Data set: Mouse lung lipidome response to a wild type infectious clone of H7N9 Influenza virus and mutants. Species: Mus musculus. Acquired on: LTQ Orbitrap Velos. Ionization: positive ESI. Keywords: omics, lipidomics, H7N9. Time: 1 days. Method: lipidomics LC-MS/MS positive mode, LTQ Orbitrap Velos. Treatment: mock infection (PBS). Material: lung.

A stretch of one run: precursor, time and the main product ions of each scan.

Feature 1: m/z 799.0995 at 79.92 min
mass: 184.0250; 429.1437; 524.8284; 547.4221; 553.5583; 599.4740; 605.2784; 635.5220; 657.7108; 711.7588; 725.4902; 737.4990; 738.6440; 739.6608; 740.7722; 741.6290; 755.5825; 756.7112; 763.8265; 780.7938; 781.7883; 783.0110
Relative: 224; 118; 134; 110; 97; 118; 201; 114; 198; 101; 163; 102; 151; 680; 258; 136; 284; 192; 196; 598; 1000; 142

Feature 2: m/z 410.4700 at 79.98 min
mass: 100.1043; 121.1028; 216.9248; 280.1719; 296.1385; 311.2322; 322.2805; 336.2937; 337.2455; 347.3809; 350.1981; 351.1582; 352.2234; 353.0734; 365.3412; 366.3115; 368.3653; 369.1567; 374.2925; 375.2993; 392.3442; 393.2875
Relative: 123; 50; 560; 58; 47; 125; 64; 54; 67; 56; 286; 98; 105; 61; 71; 54; 52; 115; 168; 49; 1000; 554

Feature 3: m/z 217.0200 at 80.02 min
mass: 99.0880; 109.1231; 111.0513; 129.1173; 135.0345; 155.1519; 156.0729; 157.0691; 158.0032; 159.0255; 160.0609; 161.2035; 172.1583; 173.0995; 176.0371; 176.8361; 183.1339; 185.1507; 189.1003; 199.1792; 200.1868
Relative: 51; 46; 65; 154; 45; 423; 43; 1000; 374; 254; 57; 85; 44; 844; 464; 54; 178; 139; 135; 685; 157

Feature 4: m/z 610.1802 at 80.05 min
mass: 100.1116; 149.0441; 167.0545; 221.0831; 225.0420; 239.0933; 255.2300; 266.9978; 281.0498; 283.2616; 285.0082; 299.0602; 344.9743; 355.0679; 400.9832; 415.0361; 418.9932
Relative: 86; 444; 83; 526; 57; 261; 44; 108; 335; 268; 1000; 400; 161; 903; 275; 52; 161

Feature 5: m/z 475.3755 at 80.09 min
mass: 99.1277; 141.1320; 149.0458; 155.1154; 169.0375; 237.2065; 238.0576; 239.0962; 289.0871; 303.1544; 307.1986; 317.1993; 335.1934; 363.1585; 387.2355; 401.1209; 415.3457; 417.2157; 419.1843; 429.3384; 457.3233; 458.3600
Relative: 83; 101; 96; 136; 115; 76; 89; 73; 259; 110; 109; 177; 87; 145; 87; 106; 111; 78; 1000; 69; 492; 115

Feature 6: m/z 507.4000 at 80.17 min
mass: 419.2978; 425.2123; 447.4045; 448.3406; 449.2948; 449.9872; 461.6610; 462.3598; 471.4731; 489.3854; 490.4442; 498.9965
Relative: 72; 44; 213; 76; 81; 190; 261; 1000; 123; 928; 120; 53

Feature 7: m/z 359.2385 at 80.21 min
mass: 123.0768; 197.0970; 211.0205; 217.0767; 271.0786; 273.2183; 277.1361; 285.1415; 287.1216; 299.0840; 300.2098; 301.2168; 303.1413; 313.3597; 314.2042; 315.1020; 316.1930; 317.1474; 323.2856; 325.1699; 341.1998; 342.2228
Relative: 119; 76; 170; 72; 171; 64; 64; 143; 62; 350; 90; 132; 82; 89; 67; 65; 71; 183; 102; 64; 1000; 361

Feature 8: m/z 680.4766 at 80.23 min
mass: 606.5272; 608.5217; 617.5793; 620.5338; 622.6288; 623.6199; 624.4474; 627.0524; 644.8664; 645.6636; 662.4612; 663.6106
Relative: 44; 69; 43; 98; 44; 79; 260; 175; 53; 105; 1000; 256

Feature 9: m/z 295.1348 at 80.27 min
mass: 123.1016; 137.1169; 149.0907; 179.1130; 183.0455; 221.1292; 235.0913; 237.0629; 249.2679; 253.1918; 259.2515; 267.1865; 277.1683; 278.1784
Relative: 65; 53; 68; 78; 50; 44; 183; 1000; 50; 101; 100; 50; 986; 67

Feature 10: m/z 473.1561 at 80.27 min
mass: 100.1113; 103.0748; 116.9675; 167.1543; 195.0347; 237.0815; 255.1174; 281.1349; 296.9396; 341.1574; 361.1565; 417.2162
Relative: 58; 134; 162; 41; 1000; 340; 50; 42; 47; 43; 93; 151

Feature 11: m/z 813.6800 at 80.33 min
mass: 184.0010; 628.6062; 753.6615; 754.8397; 794.8413; 795.7981
Relative: 1000; 234; 89; 56; 49; 303

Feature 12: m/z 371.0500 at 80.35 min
mass: 128.9708; 147.0071; 194.9693; 241.0645; 255.0688; 259.1442; 268.3261; 269.1193; 294.9596; 311.1838; 328.9656; 329.7209; 352.4328; 353.1839; 354.1772; 355.1028
Relative: 190; 159; 242; 216; 56; 585; 74; 41; 139; 133; 1000; 67; 138; 444; 62; 248

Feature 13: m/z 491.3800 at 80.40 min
mass: 333.2500; 391.3405; 392.3242; 403.1179; 417.2234; 431.4614; 432.3294; 433.3141; 434.2668; 435.3739; 445.4041; 446.5310; 447.4166; 449.8168; 455.2385; 473.3444; 474.3092; 482.8088
Relative: 44; 75; 132; 131; 127; 199; 47; 130; 74; 98; 68; 115; 60; 180; 134; 1000; 127; 61

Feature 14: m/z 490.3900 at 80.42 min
mass: 123.0747; 221.1539; 391.2831; 402.3165; 405.0522; 414.4064; 416.3384; 427.3700; 430.2380; 431.4610; 432.4644; 433.3990; 445.2718; 446.2533; 448.5460; 450.0177; 454.1487; 455.2535; 462.4597; 471.5333; 472.4655; 473.3593
Relative: 93; 74; 943; 94; 83; 75; 150; 122; 215; 90; 184; 69; 456; 85; 76; 108; 81; 163; 74; 74; 1000; 463

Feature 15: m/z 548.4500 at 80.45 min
mass: 305.2102; 306.1351; 339.2612; 418.3256; 448.3623; 449.2929; 460.4342; 470.4694; 471.4637; 475.4949; 488.5002; 489.7959; 493.3101; 503.4012; 506.5273; 512.3954; 513.5491; 520.4767; 529.8176; 530.5107; 531.3661; 532.2475
Relative: 150; 85; 78; 143; 238; 598; 90; 114; 92; 146; 389; 207; 104; 117; 96; 214; 106; 80; 163; 1000; 601; 103

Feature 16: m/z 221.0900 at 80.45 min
mass: 102.9519; 104.9676; 116.9675; 118.9831; 132.9986; 160.9260; 161.0297; 179.0402; 221.0866
Relative: 23; 52; 40; 542; 34; 29; 409; 130; 1000

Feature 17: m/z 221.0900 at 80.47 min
mass: 109.1422; 121.1120; 123.0863; 133.0772; 139.0272; 147.0570; 161.0440; 161.8706; 163.1464; 165.0940; 175.1516; 178.1898; 179.1632; 179.9991; 193.1589; 203.0993
Relative: 102; 40; 73; 42; 47; 71; 490; 43; 234; 119; 108; 40; 184; 68; 98; 1000

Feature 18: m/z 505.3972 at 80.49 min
mass: 237.1030; 283.1676; 291.3332; 347.2889; 391.3690; 417.3137; 421.3546; 423.2384; 429.8047; 431.2567; 445.3510; 446.2944; 447.1577; 460.3806; 463.2267; 469.4802; 486.3099; 487.4018; 488.1793; 488.9535; 496.7937; 497.4744
Relative: 41; 52; 42; 45; 77; 60; 46; 45; 50; 51; 66; 74; 298; 104; 56; 120; 82; 1000; 204; 83; 168; 47

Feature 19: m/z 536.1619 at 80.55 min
mass: 100.1116; 149.0441; 167.0545; 221.0829; 223.0621; 225.0418; 239.0939; 281.0497; 299.0603; 326.9640; 341.0160; 344.9744; 359.0270; 415.0348; 417.8557; 476.8683
Relative: 72; 545; 142; 110; 93; 44; 62; 707; 1000; 61; 80; 258; 134; 354; 54; 40

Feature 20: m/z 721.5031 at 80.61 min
mass: 184.0582; 475.3425; 509.2186; 517.2966; 533.6913; 547.5427; 559.4030; 575.3530; 578.5681; 589.3687; 591.3405; 597.5803; 623.6848; 633.5898; 647.5833; 661.4454; 663.2485; 685.5936; 686.6564; 702.8665; 703.6555; 704.7225
Relative: 150; 107; 106; 147; 144; 92; 156; 184; 135; 147; 184; 104; 112; 216; 181; 812; 140; 99; 92; 245; 1000; 229

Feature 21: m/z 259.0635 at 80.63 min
mass: 139.9511; 156.9488; 163.1833; 168.1472; 171.1005; 175.0287; 177.1483; 185.1449; 196.9174; 199.0996; 201.0657; 211.0851; 213.0795; 215.1735; 216.0912; 217.0630; 223.0676; 227.2192; 231.0978; 240.2682; 241.1298; 242.0970
Relative: 90; 243; 78; 101; 70; 130; 105; 72; 75; 331; 126; 108; 199; 101; 103; 657; 70; 91; 71; 97; 1000; 384

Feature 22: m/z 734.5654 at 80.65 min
mass: 184.0229; 184.8286; 716.7039; 717.6154
Relative: 1000; 41; 106; 50

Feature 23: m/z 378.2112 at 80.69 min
mass: 97.0842; 99.0747; 100.1168; 113.0750; 115.0173; 123.1273; 137.0849; 142.1493; 248.1760; 266.1314; 315.1658; 317.1846; 318.0493; 319.1297; 320.1815; 321.2847; 333.3431; 342.3260; 343.1674; 359.4426; 360.2583; 361.2127
Relative: 200; 172; 206; 193; 135; 122; 100; 100; 166; 90; 139; 93; 247; 169; 104; 138; 144; 100; 183; 198; 1000; 929

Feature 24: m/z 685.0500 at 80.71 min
mass: 341.0104; 341.9837; 355.0813; 356.0125; 393.0429; 429.0968; 430.0894; 467.4512; 468.3896; 490.9759; 569.4424; 587.5775; 624.6434; 626.3167; 627.0696; 627.6730; 631.0396; 641.6682; 649.5490; 666.6051; 667.5986; 668.5043
Relative: 191; 143; 203; 149; 41; 953; 1000; 59; 53; 48; 75; 58; 51; 41; 89; 56; 89; 59; 48; 242; 325; 51

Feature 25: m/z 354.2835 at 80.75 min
mass: 103.0274; 175.0135; 336.3228; 337.1991
Relative: 1000; 734; 72; 296

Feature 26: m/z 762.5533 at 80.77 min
mass: 100.1117; 184.0722; 495.2637; 551.3252; 607.3881
Relative: 1000; 670; 72; 135; 113

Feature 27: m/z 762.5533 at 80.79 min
mass: 184.0277; 607.4353; 663.5255; 744.7424; 745.7926
Relative: 155; 67; 1000; 65; 45

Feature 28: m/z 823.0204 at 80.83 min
mass: 523.5350; 537.5673; 549.5107; 550.4945; 551.6881; 563.5919; 577.5665; 628.1860; 629.1238; 720.4690; 748.7449; 762.6544; 763.6652; 764.8859; 765.6765; 779.5605; 804.7371; 805.7314
Relative: 154; 43; 437; 51; 178; 43; 142; 86; 1000; 42; 41; 82; 165; 890; 40; 63; 198; 270

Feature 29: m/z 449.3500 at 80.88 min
mass: 95.0853; 100.1119; 105.9315; 106.0218; 109.1007; 111.1170; 123.0798; 123.1161; 124.0418; 137.1322; 149.0219; 150.0258; 151.1477; 178.9727; 321.8622; 335.1638; 361.1981; 389.2390; 405.3670; 431.3345; 449.3564
Relative: 86; 78; 54; 48; 154; 92; 120; 134; 50; 81; 144; 144; 71; 60; 60; 55; 53; 57; 58; 76; 1000

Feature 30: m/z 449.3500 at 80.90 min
mass: 99.0894; 100.0957; 141.0762; 142.1258; 143.0886; 149.0264; 150.0347; 277.1370; 289.1546; 290.1658; 291.1473; 307.2646; 308.1950; 309.2852; 361.4279; 389.3546; 391.4701; 403.4370; 413.4185; 431.3917; 432.3752; 433.2517
Relative: 252; 148; 916; 644; 135; 86; 52; 54; 366; 975; 1000; 91; 265; 378; 77; 269; 54; 88; 56; 786; 77; 83

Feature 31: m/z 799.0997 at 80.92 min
mass: 184.0426; 411.1876; 429.0819; 553.6422; 563.4139; 605.0742; 655.7108; 657.6711; 667.3153; 668.5040; 669.4279; 711.8014; 725.6100; 738.4912; 739.6737; 740.6870; 741.6965; 755.7904; 763.8392; 780.6765; 781.7181; 782.5929
Relative: 219; 116; 202; 112; 110; 237; 105; 155; 187; 116; 140; 132; 193; 212; 880; 568; 138; 184; 185; 783; 1000; 111

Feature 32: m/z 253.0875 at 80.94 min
mass: 168.9632; 193.0013; 195.0364; 207.1231; 211.0214; 217.2153; 235.1499; 236.1004
Relative: 110; 131; 208; 61; 1000; 120; 558; 45

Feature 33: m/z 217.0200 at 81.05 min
mass: 111.1056; 121.1503; 129.0169; 133.0875; 135.1431; 142.9966; 155.1096; 157.0398; 157.9677; 159.0691; 159.9981; 161.1255; 171.1347; 173.0986; 175.1213; 175.9509; 189.1348; 198.1161; 199.0827; 200.1171
Relative: 107; 42; 59; 68; 103; 50; 548; 1000; 296; 81; 74; 87; 52; 509; 474; 444; 202; 43; 921; 80

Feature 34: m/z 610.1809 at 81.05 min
mass: 149.0441; 221.0832; 239.0935; 281.0496; 283.2622; 285.0081; 299.0604; 344.9740; 355.0681; 400.9828; 415.0342; 418.9930
Relative: 151; 292; 134; 142; 104; 296; 193; 54; 1000; 99; 88; 72

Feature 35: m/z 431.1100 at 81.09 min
mass: 98.9839; 208.9521; 210.9492; 316.9247; 320.9183; 361.0248
Relative: 1000; 371; 156; 74; 56; 52

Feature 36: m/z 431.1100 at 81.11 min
mass: 208.9747; 210.9582; 237.0360; 318.9444; 320.9207; 321.8302; 341.0744; 343.0040; 371.2716; 373.1865; 412.3698; 413.3435; 414.1901
Relative: 171; 63; 652; 604; 1000; 57; 49; 192; 91; 44; 46; 268; 52

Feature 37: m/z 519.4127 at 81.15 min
mass: 123.0976; 195.1178; 253.2054; 255.2523; 337.1830; 403.3484; 419.1988; 420.2940; 443.3646; 445.3497; 457.4433; 459.3348; 460.4625; 461.3506; 473.5589; 474.4072; 477.3456; 483.3426; 500.5011; 501.4579; 502.3620; 503.1644
Relative: 57; 75; 57; 95; 76; 63; 54; 78; 80; 176; 81; 320; 77; 192; 65; 91; 60; 177; 141; 1000; 202; 66

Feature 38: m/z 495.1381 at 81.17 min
mass: 259.0638; 327.0770; 383.1390; 439.2015
Relative: 1000; 40; 213; 397

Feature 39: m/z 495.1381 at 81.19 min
mass: 258.9616; 435.0858; 439.1944; 476.4806; 477.3538
Relative: 1000; 60; 336; 60; 124

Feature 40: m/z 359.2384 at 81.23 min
mass: 123.1187; 137.0430; 160.9706; 196.9837; 211.1890; 217.1224; 237.1725; 255.0665; 257.1007; 271.1805; 280.3364; 283.0622; 285.1403; 287.2188; 299.1869; 301.3338; 303.2564; 313.1710; 314.1635; 317.2398; 341.2796; 342.2489
Relative: 193; 165; 59; 99; 140; 53; 76; 73; 56; 217; 52; 71; 112; 61; 280; 91; 60; 166; 176; 167; 1000; 510

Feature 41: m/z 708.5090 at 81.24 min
mass: 100.1115; 184.0721; 448.8040; 495.2633; 514.8864; 516.9023; 532.8961; 540.8837; 542.8806; 550.9084; 551.3256; 558.9493; 607.3880; 622.8046; 663.4496
Relative: 74; 61; 154; 612; 266; 94; 84; 95; 99; 48; 1000; 87; 668; 161; 161

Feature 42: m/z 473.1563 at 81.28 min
mass: 103.0749; 116.9675; 195.0348; 195.0961; 237.0815; 255.1191; 267.1191; 296.9394; 341.1572; 361.1549; 417.2170
Relative: 141; 168; 1000; 42; 365; 55; 68; 51; 53; 87; 130

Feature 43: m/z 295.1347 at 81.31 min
mass: 123.0606; 137.1703; 149.1708; 179.1046; 183.0524; 207.1480; 221.2020; 235.0876; 237.1018; 249.2290; 253.2457; 259.1534; 267.3235; 277.1954; 278.2139
Relative: 91; 54; 93; 67; 47; 56; 52; 121; 1000; 73; 55; 125; 58; 987; 66

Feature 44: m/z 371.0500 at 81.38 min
mass: 111.0540; 129.1206; 146.9934; 194.9923; 241.1732; 255.1792; 259.1395; 259.8521; 268.2097; 268.9940; 294.9990; 311.1859; 312.2919; 313.0499; 328.9825; 352.2337; 353.2224; 354.1898; 355.1642
Relative: 40; 180; 229; 196; 180; 58; 564; 41; 93; 45; 93; 100; 50; 48; 1000; 113; 409; 93; 364

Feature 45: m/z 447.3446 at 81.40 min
mass: 85.1208; 99.0331; 141.0645; 148.9812; 289.0657; 307.1807
Relative: 176; 152; 607; 57; 1000; 315

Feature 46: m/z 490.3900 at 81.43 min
mass: 155.1091; 355.2202; 361.3151; 391.2625; 395.2962; 402.4018; 405.2141; 416.3840; 427.3683; 430.3582; 431.3432; 432.3191; 433.3846; 439.3144; 445.3697; 448.7387; 449.9997; 453.1910; 454.3062; 455.3874; 472.2302; 473.3432
Relative: 64; 63; 57; 912; 78; 115; 115; 77; 120; 273; 76; 112; 122; 58; 484; 58; 156; 66; 105; 225; 1000; 553

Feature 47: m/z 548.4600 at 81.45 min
mass: 305.2335; 306.1181; 418.3338; 448.6861; 449.4879; 460.4273; 463.3110; 474.3352; 475.4737; 485.3613; 487.4089; 488.3773; 489.3624; 490.4093; 503.2256; 512.4967; 513.4670; 520.6100; 529.5905; 530.5020; 531.4626; 532.1775
Relative: 78; 87; 174; 160; 271; 56; 54; 84; 145; 60; 61; 206; 165; 121; 107; 139; 113; 55; 113; 1000; 382; 64

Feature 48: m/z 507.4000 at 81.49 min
mass: 407.4008; 419.2437; 447.4230; 448.4504; 449.8359; 461.3595; 462.3985; 463.3877; 471.4159; 488.5123; 489.4487; 490.3871
Relative: 40; 47; 157; 90; 260; 146; 1000; 57; 94; 79; 756; 88

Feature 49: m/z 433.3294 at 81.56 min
mass: 99.1120; 127.0421; 141.0764; 148.9859; 208.9438; 211.0771; 275.0841; 289.0865; 293.1509; 307.2669; 319.0559; 320.9061; 322.9312; 373.2723; 414.8068; 415.4963; 416.3479
Relative: 159; 555; 682; 214; 43; 51; 1000; 971; 305; 239; 54; 464; 318; 43; 82; 181; 69

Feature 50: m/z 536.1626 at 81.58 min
mass: 100.1118; 149.0442; 167.0546; 221.0834; 223.0624; 225.0418; 239.0935; 281.0500; 299.0605; 326.9639; 341.0163; 344.9751; 359.0270; 415.0350; 417.8554; 476.8689
Relative: 51; 534; 134; 116; 92; 51; 52; 677; 1000; 67; 91; 252; 141; 344; 65; 57

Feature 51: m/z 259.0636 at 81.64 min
mass: 108.1391; 109.9906; 147.1382; 157.0961; 157.9652; 163.1115; 175.2072; 177.1740; 185.1857; 186.1382; 199.0371; 201.1496; 202.2576; 203.1416; 215.1718; 217.1390; 224.2028; 225.2805; 227.1957; 241.2458; 242.1496
Relative: 65; 78; 124; 137; 65; 46; 173; 72; 191; 47; 548; 149; 48; 66; 215; 467; 50; 107; 143; 1000; 384

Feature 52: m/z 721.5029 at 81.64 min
mass: 97.0723; 100.1116; 110.0336; 123.0414; 127.8451; 163.0048; 184.0723; 185.0757; 209.0749; 213.8839; 230.7693; 230.7826; 257.0363; 277.6938; 313.7683; 600.1564
Relative: 65; 90; 42; 62; 56; 52; 1000; 116; 61; 50; 45; 43; 57; 48; 53; 50

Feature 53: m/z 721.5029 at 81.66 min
mass: 184.0240; 445.1918; 485.4961; 533.5415; 535.4947; 575.5653; 589.5383; 591.4010; 597.5674; 601.6752; 623.5886; 633.4485; 647.5305; 659.7399; 661.4592; 663.5701; 665.4438; 675.5479; 685.7876; 689.5737; 703.6012; 704.6204
Relative: 183; 92; 88; 83; 101; 84; 85; 112; 76; 94; 139; 74; 189; 74; 668; 196; 82; 94; 91; 100; 1000; 114

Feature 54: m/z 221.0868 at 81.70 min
mass: 102.9520; 104.9677; 116.9677; 118.9832; 132.9987; 161.0299; 179.0404; 221.0865
Relative: 54; 125; 89; 1000; 54; 459; 193; 673

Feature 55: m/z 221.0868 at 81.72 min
mass: 95.1115; 109.0906; 119.0202; 125.0483; 131.0999; 132.9859; 135.0939; 137.0182; 147.0879; 149.1446; 151.1277; 161.0227; 163.0689; 165.0626; 175.1504; 178.9960; 185.0551; 193.1035; 203.0831; 204.0934
Relative: 56; 113; 69; 127; 63; 42; 61; 60; 40; 79; 91; 635; 146; 209; 174; 173; 49; 119; 1000; 92

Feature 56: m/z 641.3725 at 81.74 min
mass: 195.0537; 283.3314; 285.3197; 311.3193; 405.4006; 423.3575; 425.3629; 427.1401; 447.3927; 479.3755; 511.4599; 525.5707; 553.3287; 556.7775; 581.3359; 583.4825; 596.4741; 605.4744; 609.5354; 622.7507; 623.6029; 624.4865
Relative: 375; 245; 131; 128; 213; 113; 118; 111; 124; 125; 187; 132; 120; 102; 393; 223; 107; 194; 111; 256; 1000; 275

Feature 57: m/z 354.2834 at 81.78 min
mass: 103.0579; 175.1026; 337.2544
Relative: 1000; 700; 296

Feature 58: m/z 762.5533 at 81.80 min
mass: 100.1118; 184.0724; 495.2633; 551.3258; 607.3884
Relative: 1000; 692; 79; 148; 112

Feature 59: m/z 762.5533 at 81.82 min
mass: 184.0297; 607.4503; 663.5227; 744.7457
Relative: 127; 76; 1000; 64

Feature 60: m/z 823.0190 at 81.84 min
mass: 523.5009; 549.5762; 551.6145; 577.5372; 628.2389; 629.0327; 629.9066; 749.6198; 762.7379; 763.6469; 764.8673; 787.7229; 804.7754; 805.7249
Relative: 184; 322; 231; 179; 49; 865; 41; 42; 48; 178; 1000; 69; 227; 186

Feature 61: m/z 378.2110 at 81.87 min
mass: 97.1238; 99.1021; 100.1368; 111.1145; 113.0749; 123.1097; 141.0528; 248.2095; 289.3077; 291.3433; 304.1965; 318.3061; 319.2611; 320.1086; 321.1011; 331.3571; 333.3605; 336.2652; 343.2740; 359.2601; 360.2686; 361.2612
Relative: 96; 97; 139; 116; 133; 110; 65; 119; 75; 93; 71; 189; 151; 191; 73; 87; 81; 97; 202; 184; 1000; 653

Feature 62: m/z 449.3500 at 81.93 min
mass: 141.0400; 142.0788; 143.1050; 148.9639; 149.9612; 151.0021; 289.0807; 290.1315; 291.0982; 307.1562; 308.1518; 309.1558; 347.2497; 361.3944; 389.3457; 391.3598; 403.3554; 413.3689; 430.4964; 431.3857; 432.4417; 433.1444
Relative: 792; 553; 164; 71; 76; 76; 429; 1000; 930; 96; 303; 394; 60; 64; 245; 100; 102; 112; 78; 804; 117; 61

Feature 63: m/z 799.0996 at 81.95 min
mass: 184.0609; 411.0710; 429.1058; 441.2789; 524.5673; 525.5673; 605.2357; 657.6956; 668.5651; 699.6311; 711.7793; 723.1233; 725.5244; 738.7705; 739.6021; 740.6715; 741.6481; 755.8490; 762.8737; 764.8801; 780.7393; 781.8291
Relative: 189; 120; 95; 84; 133; 104; 88; 248; 119; 103; 102; 98; 105; 198; 895; 373; 170; 136; 105; 100; 598; 1000
